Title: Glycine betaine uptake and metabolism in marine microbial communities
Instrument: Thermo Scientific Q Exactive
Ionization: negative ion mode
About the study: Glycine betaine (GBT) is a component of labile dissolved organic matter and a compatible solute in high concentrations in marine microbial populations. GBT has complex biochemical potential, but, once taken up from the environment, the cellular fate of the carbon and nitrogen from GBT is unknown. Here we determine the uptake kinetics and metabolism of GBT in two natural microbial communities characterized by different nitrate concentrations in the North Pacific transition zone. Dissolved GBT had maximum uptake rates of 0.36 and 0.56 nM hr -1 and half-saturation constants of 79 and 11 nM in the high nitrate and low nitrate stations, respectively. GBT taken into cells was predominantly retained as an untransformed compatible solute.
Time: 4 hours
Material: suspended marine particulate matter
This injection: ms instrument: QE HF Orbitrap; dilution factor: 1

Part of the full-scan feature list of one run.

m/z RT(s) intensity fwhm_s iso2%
112.985 863 1.1e5 12 -
60.979 864 2.6e5 7 -
61.005 865 2.9e5 15 -
196.885 866 2.5e5 16 -
131.035 868 5.9e5 5 -
163.062 868 5.7e5 5 -
91.029 868 5.4e5 5 -
130.040 868 4.5e5 8 -
122.035 868 4.4e5 6 -
121.051 868 3.6e5 5 -
134.035 868 3.2e5 6 -
189.078 868 2.6e5 6 -
177.077 868 2.5e5 5 -
147.067 868 2.4e5 6 -
162.066 868 1.8e5 7 -
146.071 868 1.6e5 5 -
149.046 868 1.6e5 9 -
87.008 869 1.4e5 13 -
117.928 870 1.1e5 8 -
210.908 871 2.0e5 14 -
61.010 871 1.4e5 8 -
194.930 871 1.2e5 22 -
176.932 872 1.8e5 12 -
61.027 873 3.1e5 43 -
210.059 873 1.2e5 15 -
252.921 873 1.2e5 7 -
65.013 874 3.7e5 4 -
68.013 874 2.6e5 12 -
175.062 874 1.7e5 8 -
116.933 875 1.2e5 36 -
171.138 875 1.2e5 9 -
80.916 875 1.2e5 10 -
85.028 875 1.0e5 14 -
60.978 875 2.2e5 12 -
228.001 875 2.1e5 15 -
110.035 875 1.8e5 5 -
61.006 875 1.6e5 15 -
234.923 875 1.2e5 8 -
222.930 875 9.4e4 8 -
128.967 876 1.5e5 27 -
112.998 876 8.7e4 7 -
105.935 878 1.7e5 23 -
146.024 878 7.0e4 12 -
150.958 879 8.5e4 8 -
132.983 880 5.8e5 13 -
138.019 880 1.0e5 8 -
214.933 881 8.9e4 8 -
60.974 882 1.5e5 8 -
166.054 882 1.3e5 34 -
245.914 882 8.9e4 6 -
210.059 883 1.2e5 9 -
92.049 883 1.2e5 15 -
117.928 883 8.4e4 16 -
101.023 884 9.7e4 11 -
198.956 885 1.2e5 7 -
293.176 885 7.9e4 12 -
61.009 888 1.3e5 10 -
298.904 889 8.5e4 7 -
112.998 891 1.0e5 8 -
60.979 892 2.6e5 9 -
198.078 892 1.7e5 15 -
132.983 893 6.3e5 33 -
192.972 893 1.8e5 38 -
174.940 893 1.2e5 10 -
118.040 894 2.9e5 21 -
256.236 894 1.1e5 6 -
154.141 894 7.8e4 9 -
222.915 894 7.6e4 6 -
131.035 895 4.7e5 13 -
121.051 895 3.9e5 20 -
130.040 895 3.3e5 21 -
144.056 895 1.7e5 13 -
60.973 895 1.6e5 9 -
171.138 895 1.3e5 12 -
146.072 895 1.2e5 15 -
187.062 895 1.1e5 14 -
119.024 895 9.6e4 5 -
91.029 896 5.9e5 21 -
163.062 896 5.0e5 12 -
148.051 896 4.6e5 14 -
136.051 896 4.6e5 14 -
82.029 896 4.1e5 12 -
175.062 896 2.7e5 10 -
107.024 896 2.7e5 12 -
95.024 896 2.7e5 10 -
162.067 896 2.6e5 14 -
147.067 896 2.3e5 10 -
124.051 896 2.3e5 13 -
138.066 896 2.1e5 9 -
108.019 896 2.0e5 11 -
149.046 896 1.7e5 6 -
177.077 896 1.7e5 14 -
121.040 896 1.6e5 13 -
93.008 896 1.4e5 9 -
125.035 896 1.3e5 9 -
61.010 897 1.3e5 9 -
203.929 897 1.0e5 6 -
208.950 897 9.0e4 17 -
99.019 898 1.2e5 19 -
172.062 898 1.1e5 13 -
